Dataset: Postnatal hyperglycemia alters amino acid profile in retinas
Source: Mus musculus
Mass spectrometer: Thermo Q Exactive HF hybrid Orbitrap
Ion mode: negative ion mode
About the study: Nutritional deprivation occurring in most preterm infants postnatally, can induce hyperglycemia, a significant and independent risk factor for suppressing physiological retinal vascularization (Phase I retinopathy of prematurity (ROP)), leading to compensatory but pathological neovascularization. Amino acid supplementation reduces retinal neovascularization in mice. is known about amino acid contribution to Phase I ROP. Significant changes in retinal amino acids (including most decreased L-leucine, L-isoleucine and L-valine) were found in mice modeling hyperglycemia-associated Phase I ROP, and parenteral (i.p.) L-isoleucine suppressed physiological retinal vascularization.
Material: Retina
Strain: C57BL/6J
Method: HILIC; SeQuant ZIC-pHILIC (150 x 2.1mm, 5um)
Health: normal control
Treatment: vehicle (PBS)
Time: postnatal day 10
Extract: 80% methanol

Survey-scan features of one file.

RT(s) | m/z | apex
598 | 156.9420 | 2.4e4
598 | 110.9746 | 1.8e4
600 | 342.0738 | 4.6e4
600 | 228.9309 | 3.7e4
600 | 166.9564 | 3.1e4
600 | 134.9720 | 2.0e4
600 | 194.9902 | 2.0e4
601 | 173.8286 | 1.7e4
602 | 94.9627 | 3.3e4
602 | 321.0491 | 3.1e4
602 | 257.8188 | 2.9e4
602 | 255.8217 | 2.7e4
604 | 258.9819 | 1.5e5
604 | 180.9253 | 4.3e4
604 | 158.9431 | 1.5e4
605 | 136.8620 | 8.4e4
605 | 178.8144 | 7.6e4
605 | 176.8164 | 5.8e4
605 | 186.0777 | 2.3e4
605 | 180.8121 | 2.2e4
605 | 161.0558 | 1.9e4
605 | 118.0399 | 1.5e4
606 | 140.9182 | 1.3e5
606 | 142.9161 | 1.2e5
606 | 162.8381 | 8.5e4
606 | 160.8410 | 8.3e4
606 | 252.9349 | 6.0e4
606 | 254.9329 | 5.8e4
606 | 164.8351 | 2.8e4
606 | 198.8914 | 2.6e4
606 | 357.0673 | 2.4e4
606 | 288.9562 | 2.3e4
606 | 283.0295 | 2.2e4
606 | 229.0568 | 1.9e4
606 | 200.8886 | 1.8e4
606 | 91.0387 | 1.7e4
608 | 212.7851 | 1.1e5
608 | 254.8816 | 9.4e4
608 | 252.8837 | 9.1e4
608 | 169.8326 | 8.2e4
